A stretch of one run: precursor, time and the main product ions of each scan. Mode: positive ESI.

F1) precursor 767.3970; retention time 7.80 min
(593.166,100); (401.671,84); (747.801,60); (410.182,55); (429.081,52); (730.202,52); (702.885,49); (593.361,48); (209.101,44); (256.118,43)

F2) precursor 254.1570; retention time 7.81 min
(107.084,100); (105.072,87); (106.079,65); (109.101,65); (109.108,65); (91.055,63); (240.186,52); (199.121,49); (212.150,49); (135.117,48)

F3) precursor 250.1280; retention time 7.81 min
(221.120,100); (208.112,48); (163.063,17); (222.120,17); (220.110,8); (189.073,8); (234.143,8); (176.076,8); (121.101,7); (236.141,6)

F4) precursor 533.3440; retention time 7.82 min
(416.201,100); (155.006,90); (152.114,88); (207.123,88); (107.086,80); (335.110,80); (158.118,78); (463.240,78); (385.190,73); (235.060,69)

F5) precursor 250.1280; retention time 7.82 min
(221.120,100); (208.112,68); (234.131,22); (163.064,19); (235.145,19); (208.125,17); (222.127,17); (235.131,14); (163.053,14); (209.120,13)

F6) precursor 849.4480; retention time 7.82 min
(849.445,100); (714.781,10); (702.315,5); (169.159,3); (367.227,3); (833.441,3); (273.166,3); (835.179,3); (497.350,3); (705.306,3)

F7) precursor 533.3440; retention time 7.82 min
(286.267,100); (155.074,99); (250.070,82); (307.172,76); (451.223,72); (474.249,71); (355.127,64); (367.178,62); (517.290,60); (313.217,58)

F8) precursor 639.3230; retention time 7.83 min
(247.109,100); (146.059,38); (428.184,27); (212.168,13); (248.117,12); (283.135,9); (410.171,8); (383.160,8); (219.117,7); (429.181,5)

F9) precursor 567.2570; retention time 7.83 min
(295.132,100); (295.148,23); (296.136,8); (336.271,7); (511.224,7); (405.171,6); (149.021,5); (453.213,5); (448.220,5); (247.097,5)

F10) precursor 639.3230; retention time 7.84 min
(247.109,100); (146.061,42); (428.185,33); (248.116,17); (146.067,13); (212.167,13); (283.132,9); (282.112,9); (357.216,9); (219.112,8)

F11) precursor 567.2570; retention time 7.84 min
(295.132,100); (296.133,9); (164.128,9); (339.151,6); (296.124,5); (472.240,5); (420.202,4); (312.138,4); (462.240,4); (495.335,4)

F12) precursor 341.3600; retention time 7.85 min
(324.364,100); (72.081,16); (325.360,12); (325.370,7); (301.180,6); (323.175,6); (323.189,5); (270.318,4); (149.105,4); (273.040,4)

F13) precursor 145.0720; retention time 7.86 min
(115.056,100); (105.073,65); (128.066,62); (130.076,55); (129.067,44); (105.066,36); (130.086,26); (127.059,23); (77.040,22); (128.056,22)

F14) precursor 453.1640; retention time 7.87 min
(289.114,100); (371.287,27); (351.195,27); (100.048,18); (233.127,14); (275.199,14); (97.102,13); (280.092,13); (126.129,12); (283.154,12)

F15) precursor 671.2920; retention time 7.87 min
(568.113,100); (428.230,70); (571.274,62); (347.200,60); (399.125,58); (224.153,56); (608.331,56); (625.258,55); (241.032,54); (540.667,53)

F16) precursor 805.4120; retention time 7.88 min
(556.241,100); (557.253,26); (274.120,14); (556.268,12); (437.193,9); (275.131,5); (538.245,4); (411.192,3); (120.086,3); (347.166,3)

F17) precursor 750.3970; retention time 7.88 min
(410.173,100); (247.112,30); (525.246,24); (146.059,18); (526.251,16); (525.225,14); (731.440,12); (454.303,10); (472.286,10); (454.277,9)

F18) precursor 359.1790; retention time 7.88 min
(129.021,100); (139.006,28); (111.009,27); (185.084,25); (139.000,23); (224.235,15); (142.156,10); (277.076,10); (165.054,8); (318.293,8)

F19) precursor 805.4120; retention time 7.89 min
(556.244,100); (557.247,38); (250.186,8); (274.112,8); (787.420,7); (788.406,6); (146.065,5); (539.205,5); (391.717,4); (151.113,4)

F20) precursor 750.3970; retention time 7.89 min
(410.171,100); (525.234,42); (247.110,36); (411.176,24); (382.193,15); (392.156,15); (526.242,14); (229.097,12); (364.165,11); (406.172,10)

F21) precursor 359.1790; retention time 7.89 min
(129.019,100); (139.002,47); (111.011,31); (224.238,31); (342.277,20); (111.018,16); (285.175,15); (342.157,13); (107.082,11); (162.082,11)

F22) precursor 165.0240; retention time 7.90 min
(107.014,100); (122.037,26); (150.032,12); (122.045,8); (108.015,4); (108.023,3); (77.039,3); (151.040,3); (92.028,2); (123.044,2)

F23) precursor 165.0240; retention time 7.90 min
(107.013,100); (122.036,21); (150.031,12); (77.040,6); (108.016,4); (92.026,3); (94.040,2); (120.020,1); (80.026,1); (84.966,1)

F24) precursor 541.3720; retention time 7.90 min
(59.050,100); (233.180,86); (117.091,83); (339.173,72); (217.169,70); (410.339,67); (175.131,62); (284.216,61); (184.905,56); (481.230,53)

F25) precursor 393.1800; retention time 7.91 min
(194.108,100); (229.133,98); (312.180,72); (293.183,66); (94.066,58); (274.233,57); (194.118,49); (112.117,41); (282.228,36); (199.017,34)

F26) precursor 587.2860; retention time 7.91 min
(207.067,100); (413.132,25); (413.112,21); (414.126,17); (558.296,14); (355.087,13); (157.049,13); (302.235,12); (225.155,12); (283.088,11)

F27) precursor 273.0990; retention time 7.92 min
(186.099,100); (135.084,97); (212.073,97); (171.047,79); (105.070,64); (164.116,64); (91.058,56); (118.072,56); (266.899,55); (137.965,52)

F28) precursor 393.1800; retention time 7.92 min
(194.111,100); (197.095,55); (293.163,45); (193.108,41); (261.110,31); (145.087,29); (335.192,27); (352.187,27); (280.271,27); (335.116,26)

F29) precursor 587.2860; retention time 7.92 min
(207.066,100); (149.021,38); (215.093,27); (547.360,25); (300.167,24); (477.251,21); (578.306,20); (304.156,19); (413.117,18); (558.790,17)

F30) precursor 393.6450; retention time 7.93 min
(311.839,100); (97.048,91); (209.112,80); (105.072,68); (376.222,64); (277.202,61); (169.104,60); (107.054,60); (170.046,57); (275.020,56)

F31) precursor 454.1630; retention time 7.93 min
(230.122,100); (207.069,92); (336.087,80); (149.024,59); (336.101,18); (393.223,14); (130.032,13); (264.183,13); (150.027,12); (355.141,11)

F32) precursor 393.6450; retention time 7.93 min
(194.116,100); (247.060,30); (107.069,28); (119.047,23); (224.243,21); (293.160,21); (257.160,20); (376.263,19); (137.059,18); (159.116,17)

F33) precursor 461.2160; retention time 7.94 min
(461.219,100); (415.287,47); (364.188,41); (297.051,35); (271.204,28); (219.107,25); (301.190,24); (379.150,24); (171.124,22); (433.713,22)

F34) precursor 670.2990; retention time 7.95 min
(670.304,100); (645.276,31); (648.297,20); (646.285,18); (617.271,14); (547.976,14); (627.245,10); (475.838,10); (516.259,10); (224.169,9)

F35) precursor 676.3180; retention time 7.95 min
(676.312,100); (618.355,19); (636.249,16); (281.151,10); (608.741,9); (500.283,8); (585.116,8); (326.142,7); (409.194,7); (496.246,7)

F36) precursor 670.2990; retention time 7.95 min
(670.304,100); (649.310,30); (645.288,26); (446.217,22); (645.265,21); (428.180,19); (531.264,13); (345.262,12); (649.296,11); (627.361,11)

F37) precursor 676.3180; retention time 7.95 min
(409.192,100); (642.263,99); (544.130,82); (656.343,77); (633.033,60); (520.594,58); (540.414,52); (591.656,52); (637.083,52); (658.479,51)

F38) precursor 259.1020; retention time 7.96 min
(143.085,100); (157.099,85); (157.107,70); (142.085,36); (128.061,36); (129.067,34); (129.074,34); (91.056,25); (180.091,25); (105.070,23)

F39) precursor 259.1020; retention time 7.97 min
(157.104,100); (143.085,94); (129.071,67); (105.069,61); (128.061,56); (91.055,45); (143.092,37); (105.078,30); (127.052,27); (118.926,25)

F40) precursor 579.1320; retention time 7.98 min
(207.066,100); (149.024,62); (413.118,14); (149.034,12); (355.082,9); (413.139,8); (208.072,8); (561.143,6); (414.125,5); (247.100,4)

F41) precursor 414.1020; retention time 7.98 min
(298.043,100); (119.085,98); (150.027,50); (297.043,43); (356.084,36); (149.029,30); (149.020,27); (119.092,23); (189.054,21); (190.058,19)

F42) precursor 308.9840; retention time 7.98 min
(135.090,100); (291.202,57); (133.098,56); (138.097,51); (146.064,51); (233.160,48); (139.110,47); (152.153,46); (244.207,44); (107.087,42)

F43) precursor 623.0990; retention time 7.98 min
(207.069,100); (149.024,48); (229.046,42); (372.196,29); (370.130,27); (610.668,23); (496.815,21); (457.101,21); (229.056,21); (457.086,17)

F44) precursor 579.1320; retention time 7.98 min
(207.065,100); (149.023,61); (355.082,10); (413.122,10); (208.070,9); (413.139,5); (414.128,5); (297.046,5); (150.028,3); (561.142,3)

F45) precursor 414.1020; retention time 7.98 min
(119.087,100); (298.053,26); (298.040,25); (189.057,19); (149.023,16); (297.038,15); (356.079,10); (150.028,8); (357.086,6); (356.093,5)

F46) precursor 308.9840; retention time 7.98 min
(161.085,100); (203.144,63); (221.120,43); (137.099,37); (95.088,31); (151.078,30); (207.103,27); (172.062,24); (125.097,22); (291.281,20)

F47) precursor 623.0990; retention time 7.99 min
(207.069,100); (229.043,22); (229.053,21); (367.320,19); (435.120,18); (391.702,14); (417.057,13); (329.166,11); (521.732,10); (606.315,10)

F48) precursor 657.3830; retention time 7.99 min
(481.364,100); (617.120,35); (617.099,30); (540.278,26); (602.221,26); (391.094,22); (484.162,21); (509.246,19); (393.039,19); (536.261,18)

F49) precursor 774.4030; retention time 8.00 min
(410.172,100); (525.249,28); (247.105,21); (411.179,18); (525.228,16); (641.340,10); (756.404,9); (265.118,8); (512.786,8); (337.167,7)

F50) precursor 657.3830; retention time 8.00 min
(617.102,100); (130.104,40); (617.119,38); (618.094,29); (560.263,27); (481.365,25); (334.223,23); (586.277,23); (251.980,18); (228.166,18)

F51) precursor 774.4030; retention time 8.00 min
(410.172,100); (411.172,28); (247.113,27); (525.249,18); (774.398,16); (412.190,13); (687.963,13); (525.226,13); (116.072,13); (723.196,11)

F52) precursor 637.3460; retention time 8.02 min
(361.124,100); (294.195,75); (508.694,73); (596.169,63); (390.715,58); (597.035,58); (383.253,49); (467.244,49); (489.307,48); (467.200,46)

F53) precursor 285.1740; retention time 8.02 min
(162.873,100); (185.137,97); (267.155,91); (200.144,88); (179.094,83); (129.072,81); (166.081,78); (242.186,64); (179.147,62); (153.092,57)

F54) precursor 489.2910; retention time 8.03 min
(489.296,100); (100.112,19); (100.120,8); (429.286,8); (293.181,7); (265.153,7); (243.036,6); (101.118,5); (101.058,5); (301.220,4)

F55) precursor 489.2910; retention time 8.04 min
(243.037,100); (100.109,66); (101.122,63); (101.115,61); (415.162,55); (471.258,52); (118.068,47); (247.133,41); (100.117,31); (470.202,31)

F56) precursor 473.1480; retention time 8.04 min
(69.072,100); (239.108,84); (432.291,75); (413.152,74); (397.154,73); (141.128,69); (255.177,67); (268.044,67); (84.083,65); (276.107,65)

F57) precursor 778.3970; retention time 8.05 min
(529.232,100); (247.109,68); (511.225,47); (410.171,36); (250.178,34); (222.179,25); (778.389,20); (410.187,15); (392.157,15); (151.112,14)

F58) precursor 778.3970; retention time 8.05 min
(529.235,100); (250.181,85); (247.109,72); (410.170,65); (511.229,59); (511.208,34); (392.164,32); (222.185,29); (250.191,25); (530.232,24)

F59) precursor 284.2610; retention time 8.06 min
(88.075,100); (88.083,95); (266.189,73); (70.066,38); (241.189,36); (102.092,34); (268.042,31); (240.169,30); (282.240,28); (91.056,25)

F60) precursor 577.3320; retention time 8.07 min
(300.287,100); (247.111,93); (401.211,93); (149.093,71); (536.823,67); (440.214,65); (442.344,62); (505.266,62); (405.118,58); (542.273,56)

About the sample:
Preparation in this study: Root exudates analyzed by UPLC coupled to Xevo G2-XS Q-TOF mass spectrometer in fast DDA mode.
Run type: pooled QC
Data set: CoverCrop RootExudates LCMS/MS DDA
Repository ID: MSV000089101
